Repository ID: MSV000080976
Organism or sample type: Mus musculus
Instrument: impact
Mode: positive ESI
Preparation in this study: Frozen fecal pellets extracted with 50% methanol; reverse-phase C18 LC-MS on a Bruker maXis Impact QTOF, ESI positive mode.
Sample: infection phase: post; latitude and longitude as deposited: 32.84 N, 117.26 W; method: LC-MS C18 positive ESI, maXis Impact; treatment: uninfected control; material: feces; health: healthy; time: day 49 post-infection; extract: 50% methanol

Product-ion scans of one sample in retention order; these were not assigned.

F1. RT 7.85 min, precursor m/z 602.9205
-----
87.048 : 30
99.084 : 22
103.041 : 47
115.078 : 20
117.094 : 89
157.125 : 25
165.093 : 100
175.135 : 72
233.178 : 48
313.202 : 46
375.198 : 49
389.248 : 26
433.243 : 26
491.285 : 40
549.329 : 50
576.387 : 41
576.883 : 19
601.358 : 18
-----

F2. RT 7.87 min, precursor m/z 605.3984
-----
81.033 : 14
103.041 : 31
117.094 : 53
163.115 : 13
165.093 : 100
175.137 : 23
233.175 : 19
255.158 : 13
313.201 : 20
317.157 : 14
331.209 : 20
375.199 : 24
433.240 : 35
459.250 : 13
491.282 : 16
550.325 : 13
576.385 : 36
603.401 : 14
-----

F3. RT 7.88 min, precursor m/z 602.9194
-----
103.042 : 32
117.094 : 93
157.122 : 23
165.095 : 100
175.133 : 58
277.220 : 29
317.158 : 33
375.202 : 37
389.252 : 27
433.240 : 52
459.250 : 25
491.283 : 26
549.325 : 25
569.389 : 26
576.385 : 76
576.882 : 31
599.915 : 30
601.396 : 32
-----

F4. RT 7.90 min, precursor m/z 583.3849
-----
117.059 : 28
117.094 : 100
131.073 : 38
145.090 : 26
175.101 : 25
175.136 : 43
313.167 : 24
331.179 : 31
339.293 : 36
371.242 : 24
389.215 : 47
389.245 : 33
447.258 : 41
505.303 : 53
528.349 : 24
554.372 : 91
554.874 : 89
563.339 : 48
-----

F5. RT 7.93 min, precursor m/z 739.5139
-----
86.101 : 54
116.074 : 55
117.095 : 10
120.084 : 47
175.135 : 11
233.169 : 25
261.163 : 12
263.141 : 100
264.143 : 15
346.274 : 17
347.279 : 6
364.287 : 15
459.358 : 81
460.360 : 24
477.368 : 11
624.436 : 7
737.487 : 70
737.990 : 50
-----

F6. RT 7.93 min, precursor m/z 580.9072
-----
115.080 : 18
117.059 : 54
117.095 : 80
145.089 : 34
157.106 : 20
175.103 : 22
175.137 : 50
301.153 : 19
331.172 : 20
331.212 : 24
389.220 : 82
389.252 : 37
447.259 : 57
448.258 : 24
505.296 : 42
554.375 : 100
554.879 : 81
563.342 : 27
-----

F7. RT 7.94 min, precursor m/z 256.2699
-----
88.080 : 96
102.095 : 100
200.201 : 31
-----

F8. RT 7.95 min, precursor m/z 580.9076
-----
117.058 : 100
117.092 : 40
131.075 : 36
145.083 : 20
175.135 : 36
233.178 : 21
301.159 : 44
313.165 : 21
339.291 : 26
389.218 : 42
447.261 : 43
505.304 : 38
554.376 : 72
554.876 : 67
555.382 : 20
563.335 : 24
563.367 : 22
579.350 : 22
-----

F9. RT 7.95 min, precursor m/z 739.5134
-----
86.101 : 23
116.074 : 16
117.095 : 11
120.084 : 19
175.138 : 5
233.169 : 12
261.158 : 5
263.141 : 33
264.145 : 7
346.277 : 8
364.287 : 4
459.358 : 31
460.364 : 8
477.370 : 3
737.488 : 100
737.989 : 82
-----

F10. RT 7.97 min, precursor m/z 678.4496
-----
87.048 : 26
99.083 : 27
103.042 : 26
115.081 : 28
117.094 : 100
157.106 : 23
175.135 : 85
233.179 : 35
313.198 : 33
347.169 : 20
389.255 : 23
405.211 : 24
579.334 : 21
637.375 : 34
642.925 : 21
649.441 : 23
675.479 : 22
676.450 : 22
-----

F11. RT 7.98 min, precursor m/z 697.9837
-----
99.085 : 21
103.042 : 19
115.078 : 18
117.095 : 100
118.096 : 13
157.106 : 24
175.135 : 64
186.125 : 26
233.179 : 40
333.156 : 23
389.248 : 15
623.362 : 23
671.445 : 17
671.948 : 15
681.403 : 17
682.399 : 13
694.464 : 58
694.961 : 29
-----

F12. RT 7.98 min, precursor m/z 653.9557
-----
87.047 : 35
99.086 : 19
103.044 : 26
108.088 : 17
115.077 : 19
117.095 : 100
157.106 : 23
157.124 : 26
175.137 : 82
233.176 : 30
303.145 : 17
361.181 : 23
419.219 : 17
535.307 : 26
593.351 : 16
620.408 : 21
650.428 : 21
651.388 : 17
-----

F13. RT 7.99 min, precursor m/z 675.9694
-----
87.047 : 33
103.043 : 46
115.077 : 41
117.094 : 100
133.090 : 32
157.126 : 28
175.135 : 69
186.126 : 23
233.179 : 52
313.199 : 27
347.168 : 25
389.248 : 20
405.208 : 31
463.254 : 31
505.337 : 26
521.294 : 28
637.373 : 34
672.452 : 24
-----

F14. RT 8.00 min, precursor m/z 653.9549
-----
103.043 : 28
108.090 : 26
115.076 : 18
117.095 : 100
157.108 : 20
172.092 : 17
175.137 : 91
186.127 : 20
233.176 : 43
361.186 : 17
389.255 : 27
419.227 : 41
477.271 : 19
535.311 : 39
627.423 : 17
650.434 : 19
651.401 : 33
652.391 : 17
-----

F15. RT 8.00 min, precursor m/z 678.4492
-----
87.049 : 29
103.042 : 49
117.094 : 100
157.107 : 23
157.124 : 29
163.101 : 24
175.135 : 70
186.126 : 36
233.177 : 37
313.199 : 41
347.169 : 27
389.256 : 35
405.208 : 47
463.251 : 34
505.335 : 27
521.292 : 40
579.340 : 26
637.380 : 31
-----

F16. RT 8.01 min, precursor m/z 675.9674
-----
99.085 : 26
103.043 : 26
117.095 : 92
133.088 : 22
157.107 : 37
175.135 : 100
233.178 : 57
313.199 : 27
347.166 : 44
389.258 : 32
405.206 : 24
463.250 : 39
521.297 : 32
579.328 : 29
637.372 : 35
649.436 : 36
672.449 : 75
672.954 : 26
-----

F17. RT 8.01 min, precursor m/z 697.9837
-----
103.044 : 13
117.094 : 45
131.074 : 12
157.105 : 10
175.136 : 37
186.129 : 8
233.180 : 10
389.250 : 9
391.193 : 8
447.302 : 9
507.280 : 12
623.359 : 10
671.447 : 8
681.404 : 13
693.962 : 23
694.461 : 100
694.965 : 44
695.470 : 15
-----

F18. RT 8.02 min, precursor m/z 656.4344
-----
87.048 : 35
99.084 : 33
103.043 : 50
117.094 : 100
157.107 : 31
175.135 : 65
186.127 : 41
313.201 : 37
361.183 : 37
389.250 : 55
419.227 : 44
447.295 : 39
477.264 : 64
535.309 : 38
593.351 : 54
627.421 : 48
627.920 : 34
651.395 : 77
-----

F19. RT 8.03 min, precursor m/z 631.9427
-----
99.084 : 34
103.043 : 46
115.079 : 28
117.094 : 100
157.107 : 21
161.083 : 18
175.135 : 79
233.177 : 42
313.198 : 29
375.203 : 24
389.255 : 20
433.243 : 37
491.283 : 36
549.319 : 32
605.410 : 33
607.371 : 25
628.426 : 24
629.437 : 19
-----

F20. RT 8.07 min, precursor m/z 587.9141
-----
117.093 : 26
131.072 : 31
133.084 : 9
157.123 : 9
175.136 : 24
233.173 : 9
235.170 : 8
313.196 : 7
389.257 : 10
411.365 : 7
447.300 : 10
505.332 : 7
532.687 : 12
554.370 : 100
554.872 : 58
555.378 : 14
569.321 : 9
-----

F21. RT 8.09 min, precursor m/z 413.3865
-----
105.077 : 5
135.120 : 10
147.120 : 9
149.099 : 100
150.099 : 11
151.078 : 35
152.080 : 5
175.116 : 9
189.131 : 42
190.131 : 9
191.110 : 13
203.143 : 6
205.126 : 10
-----

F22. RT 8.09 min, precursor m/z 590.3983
-----
108.089 : 14
117.094 : 27
131.074 : 46
144.079 : 16
157.104 : 14
157.125 : 27
175.135 : 31
331.210 : 13
411.369 : 33
447.295 : 22
519.313 : 18
532.683 : 17
554.369 : 100
554.873 : 84
555.380 : 29
555.880 : 13
587.386 : 29
-----

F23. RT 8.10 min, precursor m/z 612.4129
-----
87.049 : 41
99.085 : 38
108.089 : 42
117.094 : 92
169.126 : 27
175.136 : 100
233.170 : 51
279.230 : 43
389.216 : 44
389.253 : 48
447.255 : 60
505.298 : 46
563.337 : 52
576.388 : 25
583.403 : 54
583.896 : 83
584.390 : 39
609.450 : 27
-----

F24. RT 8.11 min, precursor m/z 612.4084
-----
117.060 : 26
117.095 : 100
157.107 : 20
157.123 : 21
175.137 : 92
186.126 : 28
233.178 : 32
255.160 : 19
279.237 : 35
389.221 : 38
389.254 : 26
447.259 : 73
447.296 : 23
505.308 : 37
563.348 : 31
583.391 : 63
583.897 : 39
609.341 : 20
-----

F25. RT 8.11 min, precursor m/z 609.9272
-----
117.057 : 36
117.095 : 100
157.105 : 22
157.123 : 29
175.101 : 14
175.135 : 47
233.176 : 31
331.171 : 17
389.217 : 20
390.219 : 14
447.259 : 30
448.264 : 21
505.297 : 17
505.333 : 24
563.341 : 28
576.380 : 13
583.396 : 54
583.899 : 36
-----

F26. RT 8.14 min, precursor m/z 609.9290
-----
87.048 : 35
108.090 : 31
117.058 : 61
117.096 : 100
131.074 : 33
175.136 : 95
233.178 : 45
255.158 : 34
313.203 : 36
389.218 : 64
389.252 : 39
447.258 : 65
505.302 : 61
563.337 : 50
583.399 : 77
583.900 : 41
606.405 : 32
607.444 : 44
-----

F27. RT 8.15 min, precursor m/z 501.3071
-----
499.341 : 100
-----

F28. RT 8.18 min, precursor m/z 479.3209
-----
81.074 : 21
119.089 : 13
121.109 : 13
123.122 : 15
135.119 : 15
147.122 : 20
149.100 : 12
149.133 : 13
153.131 : 13
165.094 : 100
191.109 : 16
197.084 : 18
203.111 : 14
205.125 : 19
221.075 : 13
231.142 : 14
257.082 : 13
477.298 : 44
-----

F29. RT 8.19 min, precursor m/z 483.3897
-----
321.275 : 9
331.260 : 4
399.323 : 14
480.311 : 6
481.254 : 31
481.366 : 100
-----

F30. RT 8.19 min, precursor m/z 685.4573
-----
87.048 : 45
103.042 : 31
108.089 : 34
117.095 : 100
147.068 : 28
175.135 : 63
186.127 : 41
233.177 : 57
331.211 : 28
361.184 : 45
389.255 : 43
419.227 : 56
447.287 : 29
477.266 : 37
535.304 : 40
593.356 : 36
651.390 : 54
656.441 : 33
-----

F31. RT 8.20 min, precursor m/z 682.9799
-----
87.048 : 36
103.041 : 32
115.079 : 23
117.094 : 100
147.068 : 22
157.124 : 36
175.136 : 68
186.125 : 20
233.176 : 38
313.201 : 29
361.186 : 23
389.251 : 25
419.230 : 32
477.267 : 27
535.310 : 31
593.353 : 27
651.395 : 34
679.463 : 21
-----

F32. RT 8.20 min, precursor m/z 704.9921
-----
99.084 : 39
103.043 : 58
108.090 : 40
115.079 : 27
117.095 : 100
157.105 : 42
157.126 : 40
175.135 : 97
186.126 : 31
233.177 : 48
313.201 : 28
347.165 : 26
389.252 : 28
447.291 : 27
521.291 : 29
637.378 : 24
695.421 : 39
701.470 : 31
-----

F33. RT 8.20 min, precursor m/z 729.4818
-----
87.049 : 4
99.084 : 5
108.089 : 2
115.079 : 4
117.094 : 15
157.106 : 3
175.134 : 8
233.176 : 3
255.156 : 2
291.218 : 3
313.198 : 3
389.254 : 4
447.294 : 3
449.239 : 3
505.338 : 3
623.359 : 4
681.402 : 2
729.472 : 100
-----

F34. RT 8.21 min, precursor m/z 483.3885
-----
165.094 : 1
187.040 : 2
194.132 : 1
321.277 : 5
322.282 : 1
399.326 : 1
400.329 : 2
453.372 : 4
481.261 : 5
481.365 : 19
483.382 : 100
-----

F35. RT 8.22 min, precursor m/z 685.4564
-----
103.043 : 64
117.094 : 100
157.107 : 56
175.135 : 74
186.128 : 44
233.178 : 46
313.203 : 33
331.208 : 35
361.183 : 34
389.252 : 52
419.227 : 37
447.293 : 39
477.268 : 49
505.337 : 33
535.309 : 59
593.352 : 49
651.395 : 52
656.442 : 34
-----

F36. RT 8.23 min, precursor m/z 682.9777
-----
99.085 : 27
103.044 : 66
115.078 : 26
117.095 : 100
157.106 : 45
157.126 : 29
175.136 : 89
186.126 : 25
233.176 : 35
361.185 : 26
389.253 : 32
419.226 : 48
447.295 : 30
477.269 : 40
535.314 : 36
593.351 : 35
651.395 : 43
679.456 : 40
-----

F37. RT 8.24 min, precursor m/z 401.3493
-----
95.090 : 9
97.069 : 61
109.069 : 100
109.105 : 8
110.072 : 8
121.104 : 6
123.084 : 19
133.104 : 6
135.120 : 8
145.104 : 7
147.121 : 7
149.135 : 8
159.120 : 9
161.135 : 9
177.131 : 8
299.239 : 13
365.322 : 6
383.333 : 23
-----

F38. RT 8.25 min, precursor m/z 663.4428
-----
103.043 : 51
117.095 : 94
157.106 : 50
157.124 : 38
161.084 : 30
175.138 : 100
233.178 : 49
255.160 : 30
313.197 : 26
331.210 : 26
389.254 : 30
433.244 : 43
491.287 : 53
549.324 : 34
607.370 : 60
634.427 : 45
634.932 : 32
661.457 : 44
-----

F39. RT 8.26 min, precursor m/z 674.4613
-----
81.038 : 24
87.048 : 46
99.085 : 39
103.041 : 32
115.078 : 34
117.094 : 100
131.073 : 23
157.128 : 29
175.138 : 62
233.180 : 48
361.186 : 19
419.226 : 39
477.268 : 30
593.343 : 25
651.391 : 22
671.417 : 77
671.931 : 26
672.425 : 28
-----

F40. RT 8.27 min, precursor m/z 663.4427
-----
99.084 : 30
103.043 : 49
117.093 : 100
157.106 : 30
175.136 : 55
233.179 : 33
313.200 : 31
317.158 : 26
375.197 : 31
389.250 : 30
433.246 : 38
447.293 : 33
491.283 : 39
549.323 : 52
607.365 : 29
634.428 : 30
634.928 : 33
661.466 : 24
-----

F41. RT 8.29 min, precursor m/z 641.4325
-----
87.048 : 33
115.078 : 29
117.059 : 43
117.094 : 100
175.135 : 71
233.175 : 45
313.203 : 36
331.212 : 32
389.218 : 40
447.254 : 44
503.305 : 27
505.297 : 55
563.349 : 46
581.392 : 26
581.715 : 32
612.413 : 88
612.918 : 40
621.384 : 54
-----

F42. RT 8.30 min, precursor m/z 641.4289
-----
99.084 : 42
115.079 : 30
117.059 : 46
117.096 : 100
157.107 : 40
175.136 : 89
186.125 : 25
255.156 : 26
313.205 : 28
389.215 : 45
389.247 : 46
447.259 : 43
505.301 : 38
563.347 : 59
581.716 : 25
612.415 : 66
612.917 : 92
621.386 : 40
-----

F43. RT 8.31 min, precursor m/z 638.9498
-----
115.079 : 27
117.059 : 33
117.094 : 100
157.108 : 20
157.124 : 22
175.096 : 25
175.136 : 49
233.175 : 36
313.202 : 20
331.174 : 28
389.247 : 40
447.261 : 30
447.294 : 37
505.303 : 28
563.338 : 22
612.415 : 67
612.916 : 37
621.382 : 35
-----

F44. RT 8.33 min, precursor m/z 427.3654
-----
93.076 : 6
135.118 : 8
137.098 : 12
149.097 : 15
163.116 : 7
165.094 : 100
166.097 : 21
177.094 : 20
179.108 : 7
187.115 : 7
191.108 : 17
203.108 : 10
203.145 : 7
205.126 : 30
217.124 : 7
219.142 : 10
247.096 : 7
427.359 : 7
-----

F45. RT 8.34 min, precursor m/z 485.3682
-----
483.379 : 15
485.362 : 100
-----

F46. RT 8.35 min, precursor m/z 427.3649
-----
83.089 : 6
107.089 : 5
109.106 : 8
137.101 : 11
149.099 : 20
151.076 : 5
159.120 : 5
163.114 : 12
165.094 : 100
166.097 : 12
177.094 : 17
178.097 : 5
189.132 : 5
191.110 : 14
203.111 : 8
205.126 : 16
219.140 : 11
231.140 : 5
-----

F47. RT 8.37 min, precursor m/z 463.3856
-----
97.104 : 6
109.105 : 5
137.099 : 4
149.099 : 10
163.115 : 12
165.094 : 100
166.097 : 7
175.114 : 5
177.094 : 11
191.109 : 9
201.127 : 5
203.110 : 10
205.124 : 21
206.129 : 6
219.140 : 5
231.142 : 7
427.358 : 22
428.356 : 5
-----

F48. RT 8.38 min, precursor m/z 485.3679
-----
483.386 : 10
485.361 : 100
-----

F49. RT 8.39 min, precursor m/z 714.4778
-----
87.048 : 26
103.042 : 39
115.078 : 25
117.094 : 100
157.106 : 40
157.126 : 29
175.136 : 93
186.128 : 58
233.177 : 44
313.201 : 34
361.187 : 33
389.252 : 54
419.226 : 32
447.291 : 39
477.272 : 39
535.308 : 44
651.394 : 45
709.438 : 41
-----

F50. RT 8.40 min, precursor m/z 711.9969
-----
87.047 : 20
99.085 : 32
115.079 : 26
117.094 : 100
157.109 : 22
175.136 : 63
186.127 : 29
233.177 : 42
313.203 : 25
361.180 : 38
389.250 : 41
419.229 : 34
447.293 : 21
477.270 : 25
535.306 : 33
593.353 : 26
651.392 : 33
709.436 : 28
-----

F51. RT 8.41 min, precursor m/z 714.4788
-----
99.085 : 32
103.044 : 35
115.078 : 27
117.095 : 100
157.108 : 38
175.135 : 95
186.129 : 25
233.177 : 43
361.183 : 30
389.254 : 35
419.225 : 38
447.294 : 46
477.268 : 38
505.334 : 29
535.311 : 49
593.349 : 38
651.393 : 37
709.436 : 50
-----

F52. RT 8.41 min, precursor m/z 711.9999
-----
99.084 : 40
103.044 : 34
115.079 : 43
117.094 : 100
157.125 : 43
175.136 : 67
186.127 : 43
233.176 : 59
313.204 : 30
361.182 : 47
389.249 : 53
419.228 : 37
447.294 : 37
477.262 : 35
535.307 : 29
593.353 : 40
708.479 : 45
709.441 : 61
-----

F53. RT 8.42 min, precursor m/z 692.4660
-----
103.043 : 41
115.078 : 29
117.095 : 100
157.107 : 40
157.123 : 35
175.134 : 76
186.127 : 45
233.176 : 37
313.198 : 32
375.202 : 40
389.250 : 44
433.243 : 39
447.295 : 32
491.282 : 34
549.327 : 53
607.367 : 32
663.451 : 30
665.411 : 51
-----

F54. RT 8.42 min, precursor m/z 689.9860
-----
87.048 : 22
103.043 : 41
108.090 : 22
117.095 : 100
175.135 : 75
186.128 : 36
233.178 : 27
291.217 : 23
313.201 : 22
331.209 : 26
375.201 : 32
389.253 : 36
433.243 : 36
447.294 : 31
491.286 : 28
549.323 : 30
607.365 : 28
665.409 : 30
-----

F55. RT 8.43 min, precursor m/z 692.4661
-----
99.085 : 33
103.042 : 46
117.095 : 100
157.107 : 36
157.126 : 29
161.086 : 24
175.136 : 58
186.128 : 33
233.174 : 32
313.206 : 24
375.203 : 32
389.252 : 41
433.242 : 46
447.288 : 33
491.283 : 39
549.326 : 42
607.363 : 31
665.407 : 39
-----

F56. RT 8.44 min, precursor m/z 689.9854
-----
87.048 : 47
103.042 : 49
115.078 : 40
117.094 : 100
157.108 : 30
157.124 : 39
175.136 : 83
186.128 : 42
233.177 : 68
313.203 : 29
375.200 : 29
389.252 : 37
433.246 : 50
491.285 : 81
505.338 : 34
549.325 : 51
607.363 : 48
665.405 : 47
-----

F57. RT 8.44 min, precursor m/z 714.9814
-----
99.085 : 33
103.045 : 29
117.094 : 100
131.073 : 32
175.135 : 79
233.177 : 35
361.183 : 33
389.246 : 35
419.224 : 47
447.293 : 54
477.271 : 30
505.334 : 31
535.311 : 34
563.381 : 26
593.354 : 37
651.388 : 43
709.433 : 48
713.460 : 29
-----

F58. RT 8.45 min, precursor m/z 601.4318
-----
87.049 : 26
89.064 : 27
117.094 : 100
133.090 : 37
157.105 : 27
175.134 : 57
177.114 : 24
233.179 : 20
313.201 : 26
331.208 : 29
371.240 : 22
389.252 : 60
447.296 : 86
505.332 : 45
506.341 : 20
563.380 : 41
599.430 : 47
599.703 : 20
-----

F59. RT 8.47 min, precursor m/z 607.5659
-----
95.090 : 8
109.105 : 11
123.119 : 7
135.120 : 11
149.135 : 10
163.151 : 9
175.151 : 7
179.182 : 8
189.166 : 13
203.182 : 11
205.197 : 11
217.196 : 8
243.213 : 8
257.228 : 12
259.244 : 7
285.258 : 11
369.352 : 100
370.357 : 33
-----

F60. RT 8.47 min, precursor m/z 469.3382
-----
187.040 : 100
188.041 : 12
205.050 : 7
-----

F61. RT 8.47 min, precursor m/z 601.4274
-----
108.089 : 24
117.095 : 100
133.089 : 55
144.080 : 34
157.124 : 39
175.135 : 80
177.117 : 36
233.176 : 32
313.199 : 34
331.211 : 46
389.252 : 80
447.295 : 60
505.335 : 43
513.317 : 28
563.375 : 46
599.354 : 25
599.387 : 35
599.423 : 60
-----

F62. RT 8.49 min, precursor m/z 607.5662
-----
109.105 : 9
121.105 : 12
123.120 : 9
135.119 : 13
149.135 : 16
163.151 : 12
179.181 : 10
189.166 : 15
203.181 : 13
205.198 : 15
215.181 : 9
217.198 : 9
243.212 : 12
257.226 : 12
259.244 : 9
285.260 : 19
369.353 : 100
370.355 : 31
-----

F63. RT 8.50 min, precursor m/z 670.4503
-----
89.063 : 25
117.058 : 49
117.094 : 100
133.091 : 28
157.105 : 29
157.127 : 45
175.135 : 68
186.123 : 24
233.176 : 28
331.208 : 29
389.217 : 41
389.253 : 57
447.255 : 83
447.293 : 44
505.300 : 48
563.338 : 45
621.382 : 50
641.431 : 56
-----

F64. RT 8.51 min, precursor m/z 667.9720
-----
115.078 : 22
117.059 : 27
117.094 : 77
157.125 : 32
175.135 : 68
233.175 : 37
331.210 : 22
389.215 : 45
389.250 : 45
447.257 : 35
447.296 : 35
505.297 : 26
563.340 : 38
621.390 : 26
641.439 : 35
664.761 : 84
665.096 : 100
665.436 : 54
-----

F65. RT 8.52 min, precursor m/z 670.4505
-----
117.058 : 40
117.096 : 100
175.136 : 90
186.127 : 35
233.178 : 40
313.204 : 33
331.209 : 33
371.241 : 35
389.214 : 49
389.251 : 57
447.262 : 66
505.299 : 53
563.337 : 60
563.376 : 35
621.382 : 50
641.442 : 53
641.942 : 37
642.445 : 31
-----

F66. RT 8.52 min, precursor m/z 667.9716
-----
117.058 : 25
117.094 : 64
157.125 : 23
175.100 : 18
175.135 : 54
233.176 : 42
313.201 : 17
389.218 : 28
389.250 : 20
447.256 : 29
447.289 : 20
505.303 : 27
621.385 : 26
641.436 : 35
664.764 : 71
665.099 : 100
665.434 : 46
665.768 : 24
-----

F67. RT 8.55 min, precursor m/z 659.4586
-----
87.046 : 39
99.084 : 72
115.079 : 74
117.058 : 64
117.095 : 100
133.089 : 53
144.078 : 35
157.124 : 59
175.135 : 100
177.115 : 35
233.140 : 30
233.177 : 52
389.214 : 39
389.253 : 38
447.261 : 79
563.344 : 35
621.383 : 70
657.436 : 34
-----

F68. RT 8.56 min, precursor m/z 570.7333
-----
87.048 : 43
89.065 : 36
99.083 : 39
117.094 : 100
133.090 : 34
157.128 : 51
175.134 : 39
177.118 : 33
233.175 : 57
313.201 : 56
371.220 : 36
389.250 : 60
393.209 : 96
440.266 : 55
447.297 : 65
563.372 : 38
567.352 : 76
567.859 : 42
-----

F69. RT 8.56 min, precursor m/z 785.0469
-----
99.083 : 38
108.091 : 28
115.080 : 29
117.094 : 79
157.108 : 32
157.125 : 35
175.136 : 81
233.176 : 36
313.198 : 24
389.252 : 27
447.294 : 23
505.338 : 26
623.360 : 21
681.400 : 22
739.448 : 29
781.031 : 51
781.529 : 100
782.029 : 42
-----

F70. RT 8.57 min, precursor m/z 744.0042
-----
99.085 : 38
103.043 : 43
115.078 : 36
117.095 : 100
157.106 : 47
157.123 : 32
175.135 : 77
186.126 : 42
233.176 : 43
331.212 : 43
389.253 : 66
419.225 : 30
447.292 : 60
535.312 : 37
563.377 : 39
593.350 : 37
651.392 : 43
709.435 : 35
-----

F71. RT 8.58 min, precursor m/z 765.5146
-----
99.084 : 36
103.042 : 36
117.094 : 100
157.107 : 25
157.124 : 33
175.135 : 77
186.127 : 40
233.177 : 57
313.202 : 25
331.212 : 28
347.165 : 28
389.250 : 62
447.292 : 53
463.254 : 26
505.334 : 33
579.340 : 43
695.415 : 43
753.459 : 33
-----

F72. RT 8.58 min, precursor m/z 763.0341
-----
103.042 : 31
108.090 : 31
117.094 : 100
157.108 : 27
157.125 : 51
175.135 : 91
186.126 : 62
233.175 : 59
389.250 : 36
405.211 : 35
447.293 : 26
463.252 : 29
637.377 : 30
695.417 : 38
753.459 : 26
759.513 : 71
760.010 : 27
760.520 : 30
-----

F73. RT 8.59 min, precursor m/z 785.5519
-----
99.084 : 33
115.079 : 39
117.095 : 80
131.073 : 18
133.091 : 17
157.106 : 23
157.125 : 28
175.136 : 74
186.124 : 27
233.177 : 36
291.215 : 18
447.293 : 39
623.367 : 26
681.402 : 23
739.444 : 18
781.527 : 53
782.025 : 100
782.531 : 37
-----

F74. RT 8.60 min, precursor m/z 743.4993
-----
99.084 : 22
103.043 : 29
117.094 : 100
157.106 : 35
157.126 : 33
175.136 : 79
186.125 : 24
233.177 : 32
313.202 : 31
389.252 : 53
419.227 : 28
447.294 : 57
505.338 : 40
535.310 : 29
563.373 : 26
593.355 : 36
651.396 : 44
709.436 : 38
-----
